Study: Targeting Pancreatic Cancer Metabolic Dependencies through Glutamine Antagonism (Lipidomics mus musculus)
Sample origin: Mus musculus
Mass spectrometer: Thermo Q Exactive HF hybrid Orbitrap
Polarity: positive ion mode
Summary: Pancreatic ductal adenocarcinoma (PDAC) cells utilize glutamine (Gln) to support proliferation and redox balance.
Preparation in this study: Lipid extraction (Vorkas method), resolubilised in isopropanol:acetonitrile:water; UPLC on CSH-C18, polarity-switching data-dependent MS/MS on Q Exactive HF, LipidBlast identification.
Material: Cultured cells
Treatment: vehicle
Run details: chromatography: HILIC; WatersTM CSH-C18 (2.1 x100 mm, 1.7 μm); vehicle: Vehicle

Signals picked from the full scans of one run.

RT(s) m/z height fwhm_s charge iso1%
252 595.9432 1.7e4 5 - -
252 576.9110 1.6e4 5 - -
252 537.9521 1.5e4 5 - -
255 444.3801 5.1e4 7 1 27
255 405.2980 3.2e4 18 1 22
255 408.3087 2.5e4 5 - -
258 468.3451 6.9e4 7 1 22
258 490.3271 1.9e4 8 - -
258 480.3472 1.8e4 5 - -
259 381.2977 4.3e4 8 1 22
259 371.3263 2.5e4 7 1 19
260 383.3633 1.7e4 7 - -
260 450.3410 1.6e4 35 - -
260 384.3587 1.4e4 5 - -
261 429.2980 1.1e5 8 1 22
261 373.3313 2.7e4 5 1 28
261 394.3013 1.9e4 39 - -
263 393.4203 1.4e4 7 - -
264 355.3684 1.4e5 8 1 26
264 972.4734 2.2e4 7 - -
264 457.3499 2.2e4 74 - -
265 943.4222 5.5e4 8 1 71
265 907.3508 5.0e4 7 1 77
265 478.3895 2.3e4 37 - -
265 923.3249 1.7e4 5 1 44
267 555.8901 1.2e5 5 1 20
267 597.9371 1.1e5 5 1 23
267 578.9062 7.9e4 5 - -
267 535.8842 6.6e4 5 - -
267 537.9158 4.3e4 5 - -
267 554.9064 2.6e4 5 - -
267 553.8951 2.5e4 5 - -
267 363.2507 1.9e4 7 - -
267 595.9433 1.8e4 7 - -
267 421.3227 1.5e4 109 - -
268 434.3845 1.3e5 8 1 25
268 455.3133 5.2e4 8 1 28
269 413.2666 8.7e4 41 - -
269 374.3032 4.3e4 7 - -
269 544.3793 2.3e4 7 - -
271 421.2345 3.1e4 7 1 17
271 693.4900 3.0e4 8 1 50
276 393.2976 8.2e4 37 - -
277 628.1959 1.2e5 7 1 53
277 386.3743 7.8e4 7 1 23
277 677.6177 4.1e4 5 - -
277 366.2771 3.9e4 7 1 28
277 669.2224 3.2e4 8 1 51
281 552.4031 3.1e4 5 1 33
284 383.2144 2.0e4 7 - -
284 578.4187 1.7e4 7 - -
284 465.2179 1.4e4 7 - -
285 369.3477 3.1e4 7 - -
285 593.9065 2.0e4 12 1 28
285 478.1784 1.8e4 24 - -
285 369.3002 1.5e4 9 - -
286 427.3399 2.2e4 8 1 26
288 383.2041 1.7e5 178 - -
288 355.2610 5.6e4 9 1 26
288 411.3084 5.5e4 8 1 22
288 424.2646 3.3e4 7 - -
288 361.2690 2.8e4 7 1 20
288 497.2766 2.3e4 7 - -
288 421.2902 1.8e4 7 - -
288 566.1964 1.6e4 8 1 43
288 482.2233 1.4e4 5 - -
288 437.2553 1.4e4 7 - -
289 383.3134 1.9e5 5 1 20
289 361.3314 1.0e5 5 - -
289 535.8841 6.6e4 5 - -
289 415.2735 4.4e4 7 1 21
289 459.2366 3.8e4 7 1 24
289 729.5651 2.3e4 7 1 59
289 397.2459 1.6e4 7 - -
289 437.2878 1.5e4 20 - -
289 619.8831 1.4e4 4 - -
290 496.3789 8.7e4 7 1 32
290 415.3970 1.4e4 7 - -
292 425.3239 9.6e4 7 1 27
292 420.3950 9.4e4 7 1 28
292 403.3420 5.7e4 7 1 22
292 384.3238 5.5e4 7 - -
292 433.3790 3.7e4 7 1 33
292 385.3320 3.0e4 7 - -
292 449.4470 1.9e4 7 - -
293 409.2301 1.6e4 7 - -
293 435.4311 1.6e4 7 - -
293 394.3007 1.5e4 4 - -
294 461.2859 2.9e4 46 - -
294 437.3239 1.4e4 9 - -
296 381.2766 1.4e5 8 1 25
296 450.2800 6.7e4 8 1 28
296 485.2523 5.8e4 8 1 27
296 441.2889 4.1e4 7 1 20
296 360.3472 4.1e4 5 1 28
296 387.2847 3.2e4 7 - -
296 592.2120 2.6e4 8 1 58
296 507.2344 2.5e4 7 - -
296 508.2389 2.4e4 7 - -
296 355.1493 2.3e4 110 1 25
296 523.2924 2.3e4 7 - -
296 447.3060 2.2e4 7 - -
296 755.5805 2.1e4 8 - -
296 445.1205 1.7e4 50 - -
296 418.3106 1.7e4 81 - -
296 535.2584 1.6e4 7 - -
297 756.5840 1.7e4 5 - -
297 426.4669 1.7e4 5 - -
297 474.2685 1.3e4 22 - -
298 483.4272 1.8e5 7 1 28
298 555.8900 1.6e5 5 1 15
298 427.3398 1.3e5 7 1 21
298 447.3562 1.3e5 5 1 24
298 533.8848 5.0e4 7 - -
298 512.4791 5.0e4 5 1 38
298 405.3576 4.5e4 7 1 22
298 526.4948 3.8e4 5 - -
298 401.3416 2.4e4 5 - -
298 538.1452 2.4e4 37 - -
298 593.9429 1.8e4 7 - -
300 597.9372 1.6e5 4 1 21
300 535.8841 9.1e4 5 - -
300 578.9061 9.0e4 5 1 23
300 553.8947 3.6e4 9 - -
300 554.9063 3.5e4 7 - -
300 619.9192 2.5e4 5 - -
300 360.3110 2.4e4 177 1 27
300 595.9323 2.2e4 7 - -
300 619.8828 2.1e4 8 - -
300 595.9423 1.7e4 7 - -
300 478.2650 1.6e4 5 - -
300 576.9104 1.4e4 13 - -
301 362.3056 4.2e4 7 1 34
301 520.3123 3.2e4 14 1 28
301 520.3693 2.4e4 8 1 35
301 521.1187 1.6e4 34 1 39
301 534.3278 1.6e4 17 - -
302 399.3580 1.7e4 7 - -
302 360.3239 1.4e4 12 - -
304 420.3951 2.5e4 7 - -
306 622.4452 1.6e4 8 - -
309 597.9373 8.9e4 8 - -
309 578.9061 6.5e4 7 1 20
309 535.8841 5.8e4 8 - -
309 554.9062 2.6e4 9 - -
309 556.8927 1.6e4 9 - -
309 619.9196 1.5e4 8 - -
310 401.3418 4.4e4 7 1 29
311 381.2978 9.4e4 8 1 20
311 393.4204 2.2e4 7 - -
314 522.3771 2.2e4 7 - -
314 500.3950 1.6e4 7 1 38
314 369.3476 1.6e4 5 - -
315 359.2405 1.6e4 97 - -
317 353.3028 1.5e5 8 1 23
317 358.3082 3.2e4 5 - -
317 702.2143 1.6e4 9 - -
318 429.2404 8.1e4 7 1 24
318 492.4050 7.0e4 7 1 29
318 436.3424 4.8e4 7 1 28
318 803.5440 4.5e4 4 1 53
318 648.4607 4.2e4 14 1 35
318 464.3737 3.9e4 7 - -
318 450.3577 3.7e4 7 1 25
318 425.3780 1.5e4 7 - -
319 454.2926 2.1e4 5 - -
321 588.4474 3.0e4 6 - -
324 432.3324 9.4e4 90 - -
324 423.2643 7.5e4 32 - -
324 538.1448 5.4e4 16 - -
326 402.3572 2.0e5 7 - -
326 470.4204 2.0e5 7 1 28
326 423.3231 9.1e4 7 - -
326 434.3241 8.5e4 7 - -
326 464.3499 7.1e4 6 - -
326 671.4501 6.2e4 7 - -
326 685.4655 5.6e4 7 - -
326 390.1838 5.4e4 10 - -
326 441.2979 4.1e4 177 - -
326 824.6605 3.8e4 6 - -
326 699.4806 3.0e4 11 - -
326 444.3168 2.6e4 11 - -
328 371.4455 1.1e5 7 - -
328 753.5124 8.2e4 6 - -
328 783.5748 6.4e4 7 1 56
328 351.1282 6.3e4 7 - -
328 370.3182 6.2e4 7 - -
328 475.3006 6.2e4 8 - -
328 425.2876 4.5e4 19 - -
328 358.2434 4.5e4 11 - -
328 350.2060 3.9e4 6 - -
328 684.2031 3.7e4 10 - -
328 415.2117 3.7e4 12 - -
328 394.3468 3.4e4 54 - -
328 448.3269 3.2e4 11 - -
328 373.0975 3.0e4 8 - -
328 393.1594 2.9e4 7 - -
328 700.2535 2.8e4 8 - -
328 526.4313 2.5e4 8 - -
328 493.3484 2.5e4 11 - -
